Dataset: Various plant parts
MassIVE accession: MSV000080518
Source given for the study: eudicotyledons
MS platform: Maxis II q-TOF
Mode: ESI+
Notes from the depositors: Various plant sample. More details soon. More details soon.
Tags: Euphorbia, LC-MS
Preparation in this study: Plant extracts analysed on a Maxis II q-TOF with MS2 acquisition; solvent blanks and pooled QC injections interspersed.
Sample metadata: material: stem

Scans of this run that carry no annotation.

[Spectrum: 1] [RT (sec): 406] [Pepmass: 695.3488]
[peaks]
83.0508;27 / 105.0331;68 / 267.1723;21 / 295.1653;30 / 313.1773;32 /
537.2491;70 / 538.2524;21 / 577.2748;100 / 578.2767;23 / 637.2964;39

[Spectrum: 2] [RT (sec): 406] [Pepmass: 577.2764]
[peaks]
83.0510;69 / 105.0341;100 / 106.0365;18 / 187.1125;15 / 215.1456;15 /
230.1530;16 / 267.1700;36 / 285.1827;14 / 313.1758;19 / 577.2792;61

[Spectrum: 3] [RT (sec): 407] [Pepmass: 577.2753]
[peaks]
83.0514;46 / 105.0340;100 / 225.1548;9 / 229.1228;12 / 249.1586;10 /
267.1686;12 / 285.1829;9 / 295.1662;11 / 313.1844;13 / 577.2778;36

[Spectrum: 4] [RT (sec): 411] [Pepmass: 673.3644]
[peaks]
83.0495;50 / 123.0465;37 / 267.1746;55 / 285.1814;28 / 295.1673;71 /
313.1801;32 / 515.2627;69 / 555.2884;100 / 599.2615;27 / 615.2310;88

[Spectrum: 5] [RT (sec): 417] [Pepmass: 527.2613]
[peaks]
95.0510;100 / 145.1021;14 / 161.0946;26 / 239.1434;19 / 267.1756;22 /
277.1540;14 / 295.1688;49 / 313.1837;15 / 355.1816;14 / 527.2641;35

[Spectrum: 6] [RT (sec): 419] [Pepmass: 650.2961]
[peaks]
83.0507;14 / 95.0503;22 / 267.1703;9 / 295.1696;9 / 313.1770;7 /
549.2437;9 / 589.2768;100 / 590.2808;39 / 591.2805;8 / 650.2990;19

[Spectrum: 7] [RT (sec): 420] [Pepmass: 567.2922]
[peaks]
83.0508;33 / 95.0499;100 / 223.1453;7 / 267.1704;14 / 268.1789;7 /
285.1790;11 / 295.1643;27 / 421.2328;7 / 509.2473;7 / 567.2932;27

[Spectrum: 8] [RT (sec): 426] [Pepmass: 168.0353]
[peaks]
82.0846;9 / 86.0630;8 / 109.0695;9 / 139.1042;8 / 150.0923;22 /
151.0104;100 / 151.0721;11 / 151.0923;9 / 152.0132;8 / 168.0357;49

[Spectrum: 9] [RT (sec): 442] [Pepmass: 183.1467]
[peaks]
72.0173;5 / 72.0834;19 / 113.9650;8 / 125.1038;4 / 141.9637;4 /
156.1374;100 / 157.1382;11 / 159.9652;8 / 165.1040;5 / 183.1481;42

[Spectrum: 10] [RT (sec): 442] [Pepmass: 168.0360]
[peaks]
86.0631;13 / 95.0878;14 / 108.0816;12 / 109.0020;15 / 124.0907;11 /
125.0921;18 / 126.0774;36 / 151.0116;100 / 151.0945;30 / 168.0368;45

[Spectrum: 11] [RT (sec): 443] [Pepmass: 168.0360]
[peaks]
89.0632;9 / 106.9830;9 / 108.9845;10 / 109.0675;9 / 123.0756;8 /
123.0933;11 / 151.0136;100 / 151.0437;26 / 151.0990;18 / 168.0357;59

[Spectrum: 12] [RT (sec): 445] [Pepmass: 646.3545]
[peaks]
95.0497;100 / 161.0945;10 / 267.1727;26 / 285.1852;10 / 295.1686;31 /
313.1776;22 / 527.2623;44 / 528.2664;17 / 569.3105;25 / 570.3116;11

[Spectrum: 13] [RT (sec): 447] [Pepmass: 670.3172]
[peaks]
83.0512;18 / 121.0287;100 / 203.0683;12 / 267.1738;14 / 295.1677;28 /
313.1779;21 / 553.2413;55 / 554.2476;19 / 593.2742;43 / 594.2786;17

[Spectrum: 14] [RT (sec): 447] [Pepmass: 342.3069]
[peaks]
83.0878;4 / 97.1023;5 / 100.0765;4 / 111.1168;4 / 135.1160;4 /
247.2407;11 / 265.2520;18 / 266.2532;5 / 282.2779;100 / 283.2817;21

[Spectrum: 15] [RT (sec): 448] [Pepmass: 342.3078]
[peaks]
83.0864;3 / 95.0861;4 / 97.1028;5 / 111.1177;4 / 135.1158;3 /
163.1468;3 / 247.2403;16 / 265.2502;15 / 282.2777;100 / 283.2792;22

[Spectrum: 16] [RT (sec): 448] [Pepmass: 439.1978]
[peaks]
208.0954;2 / 288.0276;1 / 304.0592;4 / 306.0537;2 / 400.1713;1 /
416.1856;35 / 417.1907;7 / 418.1822;15 / 419.1898;2 / 439.2014;100

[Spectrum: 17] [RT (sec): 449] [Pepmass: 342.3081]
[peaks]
83.0865;5 / 97.1011;5 / 111.1150;5 / 128.1079;5 / 135.1162;4 /
247.2396;13 / 265.2518;19 / 266.2549;4 / 282.2782;100 / 283.2794;21

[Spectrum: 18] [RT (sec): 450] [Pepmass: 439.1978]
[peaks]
208.0926;1 / 304.0602;4 / 306.0617;3 / 398.1706;2 / 400.1726;1 /
416.1836;30 / 417.1836;8 / 418.1849;12 / 419.1813;2 / 439.1992;100

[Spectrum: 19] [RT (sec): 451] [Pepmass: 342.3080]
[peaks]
83.0849;3 / 95.0891;4 / 97.1012;4 / 111.1170;3 / 114.0907;3 /
247.2427;12 / 265.2504;17 / 266.2516;3 / 282.2781;100 / 283.2797;24

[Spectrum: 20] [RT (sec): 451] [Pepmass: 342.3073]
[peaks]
83.0874;5 / 97.1039;6 / 109.1020;6 / 111.1188;4 / 128.1074;4 /
247.2405;17 / 265.2508;21 / 266.2545;4 / 282.2774;100 / 283.2802;23

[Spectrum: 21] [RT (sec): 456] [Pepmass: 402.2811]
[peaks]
141.0538;46 / 157.0485;44 / 159.0630;33 / 181.0480;86 / 199.0572;28 /
213.1104;64 / 255.1205;73 / 271.1891;34 / 311.1844;100 / 312.1842;25

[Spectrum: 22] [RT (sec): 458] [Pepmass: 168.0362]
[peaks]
82.0270;9 / 109.0003;22 / 110.0636;10 / 111.0736;10 / 124.0890;11 /
125.0917;26 / 149.0686;25 / 151.0110;100 / 151.0851;14 / 168.0358;48

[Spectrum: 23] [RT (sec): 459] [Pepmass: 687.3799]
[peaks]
83.0511;27 / 267.1718;33 / 285.1809;25 / 295.1705;25 / 313.1817;28 /
373.1948;16 / 529.2747;78 / 530.2850;21 / 569.3078;100 / 570.3064;24

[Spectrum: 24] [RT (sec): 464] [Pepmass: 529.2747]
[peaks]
161.0965;35 / 197.1353;47 / 229.1505;43 / 254.1390;37 / 267.1699;100 /
285.1838;72 / 295.1668;50 / 313.1789;84 / 355.1808;44 / 529.2781;73

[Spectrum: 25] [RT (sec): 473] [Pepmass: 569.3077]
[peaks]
83.0515;82 / 201.1269;30 / 239.1812;25 / 285.1893;38 / 295.1657;62 /
313.1756;51 / 491.3322;26 / 509.2598;34 / 512.3602;46 / 569.3099;100

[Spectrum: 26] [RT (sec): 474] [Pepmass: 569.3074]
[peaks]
83.0538;78 / 109.1012;31 / 225.1243;29 / 267.1728;64 / 277.1538;36 /
285.1840;29 / 295.1646;52 / 313.1792;89 / 512.3544;30 / 569.3062;100

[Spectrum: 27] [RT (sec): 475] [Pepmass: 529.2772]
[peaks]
149.0950;32 / 161.0968;30 / 162.0957;26 / 249.1649;23 / 267.1702;33 /
270.0958;28 / 295.1694;100 / 313.1761;73 / 340.1613;23 / 341.1960;38

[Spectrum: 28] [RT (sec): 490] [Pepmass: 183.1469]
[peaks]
72.0823;19 / 72.0984;3 / 85.0672;4 / 95.0840;3 / 131.9772;2 /
141.9594;3 / 150.0835;3 / 156.1379;100 / 157.1440;4 / 183.1460;52

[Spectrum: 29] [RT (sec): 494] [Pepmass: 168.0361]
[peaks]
82.0288;10 / 85.0555;10 / 109.0011;9 / 124.0545;9 / 125.0910;12 /
139.0996;10 / 150.0771;12 / 151.0116;100 / 151.0968;15 / 168.0356;43

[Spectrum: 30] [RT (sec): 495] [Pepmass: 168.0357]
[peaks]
107.0790;24 / 108.9948;19 / 111.0465;12 / 125.0852;28 / 150.9368;11 /
151.0110;100 / 151.0516;11 / 151.0920;31 / 152.0114;21 / 168.0364;71

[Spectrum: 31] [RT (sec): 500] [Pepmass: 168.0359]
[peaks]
84.0612;8 / 108.9978;25 / 109.0799;15 / 109.1049;8 / 110.0579;8 /
125.0870;45 / 127.0499;12 / 150.0628;16 / 151.0099;100 / 168.0361;38

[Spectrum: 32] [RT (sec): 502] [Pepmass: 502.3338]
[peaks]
179.0694;30 / 197.0798;98 / 215.0903;15 / 239.0894;30 / 253.1417;69 /
254.1434;13 / 313.1645;100 / 314.1631;17 / 425.2894;56 / 426.2903;17

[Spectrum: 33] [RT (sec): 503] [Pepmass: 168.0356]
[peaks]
82.0254;5 / 109.0013;6 / 124.0861;10 / 125.1020;6 / 140.0840;7 /
150.0663;10 / 151.0114;100 / 151.0946;10 / 152.0112;6 / 168.0377;53

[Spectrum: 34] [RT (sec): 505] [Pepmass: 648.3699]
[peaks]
267.1727;93 / 285.1836;44 / 295.1685;89 / 296.1718;30 / 313.1801;100 /
331.1922;29 / 355.1888;34 / 543.2960;68 / 571.3287;78 / 572.3350;34

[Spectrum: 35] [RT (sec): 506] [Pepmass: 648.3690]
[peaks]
267.1704;68 / 285.1859;40 / 295.1684;85 / 313.1790;100 / 331.1873;25 /
335.2189;86 / 373.1996;31 / 543.2938;55 / 571.3250;99 / 572.3301;29

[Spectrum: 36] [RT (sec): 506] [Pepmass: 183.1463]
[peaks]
72.0845;34 / 85.0429;6 / 99.0430;9 / 117.0518;5 / 127.0488;7 /
156.1388;100 / 159.9690;6 / 165.0585;8 / 165.0916;11 / 183.1487;37

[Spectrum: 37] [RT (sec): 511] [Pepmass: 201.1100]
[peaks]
72.0829;10 / 81.0705;4 / 99.0452;56 / 127.0385;100 / 127.0634;5 /
128.0406;15 / 156.1401;19 / 183.0989;16 / 183.1496;7 / 201.1092;5

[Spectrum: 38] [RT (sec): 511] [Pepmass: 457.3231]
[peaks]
82.9453;18 / 151.1121;28 / 179.1854;27 / 227.1297;25 / 253.1094;98 /
261.2554;100 / 309.1693;20 / 335.2121;20 / 439.3334;36 / 440.3496;18

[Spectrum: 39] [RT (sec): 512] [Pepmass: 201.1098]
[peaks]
99.0447;43 / 100.0485;8 / 127.0389;100 / 128.0416;5 / 156.1374;13 /
157.1431;8 / 160.0883;4 / 178.0086;5 / 183.0995;6 / 184.1534;6

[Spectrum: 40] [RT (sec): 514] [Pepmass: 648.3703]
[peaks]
83.0509;8 / 267.1725;12 / 295.1679;16 / 313.1784;15 / 335.2179;100 /
336.2198;22 / 531.2945;22 / 532.2968;8 / 571.3251;25 / 572.3271;9

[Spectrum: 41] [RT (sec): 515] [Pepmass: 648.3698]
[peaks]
83.0509;11 / 267.1723;15 / 295.1672;20 / 313.1783;20 / 335.2176;100 /
336.2214;22 / 531.2943;29 / 532.2988;11 / 571.3263;32 / 572.3306;12

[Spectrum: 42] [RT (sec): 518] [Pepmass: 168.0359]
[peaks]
82.0488;10 / 96.0537;9 / 107.0815;16 / 109.0013;15 / 125.0841;11 /
126.0686;9 / 150.0615;20 / 151.0093;100 / 151.0898;19 / 168.0370;46

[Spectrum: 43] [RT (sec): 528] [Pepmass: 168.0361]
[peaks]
82.0433;6 / 107.0858;5 / 108.9986;11 / 110.0600;7 / 125.0833;27 /
126.0819;5 / 150.0663;5 / 151.0126;100 / 152.0967;6 / 168.0355;49

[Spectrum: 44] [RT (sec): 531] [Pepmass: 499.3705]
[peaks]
234.1091;14 / 236.1243;11 / 252.1216;6 / 254.1363;65 / 255.1386;8 /
308.1819;11 / 310.1997;100 / 311.2033;20 / 313.1649;8 / 422.3214;13

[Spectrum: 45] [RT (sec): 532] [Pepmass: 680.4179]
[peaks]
295.1666;1 / 336.1774;2 / 547.3154;1 / 577.2794;1 / 680.4206;100

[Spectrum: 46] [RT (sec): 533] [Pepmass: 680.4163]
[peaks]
325.1960;2 / 680.4216;100

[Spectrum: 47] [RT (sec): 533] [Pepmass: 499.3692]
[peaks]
234.1113;15 / 236.1292;10 / 254.1375;81 / 255.1376;6 / 308.1852;14 /
309.1854;5 / 310.1991;100 / 311.2000;17 / 313.1641;6 / 422.3274;12

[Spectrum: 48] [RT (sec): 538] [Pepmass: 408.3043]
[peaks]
81.0195;15 / 150.0890;14 / 221.1739;41 / 222.1782;10 / 236.1598;25 /
250.1764;100 / 251.1809;13 / 266.1707;27 / 362.3010;13 / 406.2922;14

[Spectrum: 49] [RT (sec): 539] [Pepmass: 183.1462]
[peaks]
72.0847;40 / 72.1068;3 / 73.0908;3 / 85.0427;4 / 124.0810;3 /
125.0709;7 / 141.9614;4 / 156.1374;100 / 157.1360;5 / 183.1495;18

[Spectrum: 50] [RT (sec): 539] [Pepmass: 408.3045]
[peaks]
81.0202;15 / 94.0266;10 / 206.1498;11 / 221.1731;46 / 236.1612;39 /
250.1765;100 / 251.1813;14 / 266.1717;37 / 362.3016;12 / 406.2913;10

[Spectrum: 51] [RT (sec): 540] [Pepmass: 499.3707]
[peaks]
236.1271;34 / 237.1290;6 / 252.1228;8 / 254.1374;66 / 255.1412;9 /
308.1844;7 / 310.1999;100 / 311.2019;23 / 422.3245;13 / 499.3728;6

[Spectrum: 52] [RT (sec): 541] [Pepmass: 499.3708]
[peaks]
236.1272;32 / 252.1220;7 / 254.1376;58 / 255.1421;6 / 308.1861;6 /
310.2000;100 / 311.2029;20 / 422.3228;12 / 482.3444;6 / 499.3738;8

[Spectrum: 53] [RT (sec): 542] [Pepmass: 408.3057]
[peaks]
81.0202;12 / 164.1012;9 / 208.0947;12 / 221.1725;35 / 236.1611;27 /
250.1756;100 / 251.1783;12 / 266.1711;29 / 362.3013;8 / 406.2925;9

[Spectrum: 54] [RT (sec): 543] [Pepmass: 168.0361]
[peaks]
85.0335;7 / 110.0766;8 / 111.0485;7 / 123.0778;7 / 125.0849;14 /
146.0295;7 / 149.0574;6 / 149.0986;8 / 151.0110;100 / 168.0355;47

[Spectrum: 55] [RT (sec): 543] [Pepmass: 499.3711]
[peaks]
236.1276;44 / 237.1308;8 / 252.1237;5 / 254.1367;49 / 255.1398;9 /
310.1998;100 / 311.2023;20 / 422.3224;10 / 482.3471;7 / 499.3694;5

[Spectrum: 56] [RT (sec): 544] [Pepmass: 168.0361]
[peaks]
71.9971;9 / 82.0275;29 / 109.0031;10 / 124.0865;14 / 125.0816;11 /
141.0877;11 / 148.8075;11 / 151.0118;100 / 151.0966;33 / 168.0398;66

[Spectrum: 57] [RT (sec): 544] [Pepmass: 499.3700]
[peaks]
236.1269;36 / 237.1283;7 / 252.1231;5 / 254.1377;41 / 255.1399;6 /
310.1993;100 / 311.2035;20 / 422.3240;12 / 482.3490;7 / 483.3487;4

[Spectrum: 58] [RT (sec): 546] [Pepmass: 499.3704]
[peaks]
236.1275;39 / 252.1221;5 / 254.1370;46 / 255.1408;6 / 308.1847;5 /
310.2001;100 / 311.2016;20 / 422.3226;10 / 482.3481;7 / 499.3732;7

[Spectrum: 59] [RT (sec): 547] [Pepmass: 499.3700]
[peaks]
236.1268;32 / 252.1211;6 / 254.1377;51 / 255.1395;11 / 310.1994;100 /
311.2035;20 / 366.2593;10 / 422.3241;17 / 482.3455;8 / 499.3716;9

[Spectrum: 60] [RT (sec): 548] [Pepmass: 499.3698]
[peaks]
236.1271;37 / 237.1301;7 / 254.1364;45 / 255.1404;8 / 310.1994;100 /
311.2030;15 / 366.2614;13 / 422.3254;20 / 482.3456;12 / 499.3731;11
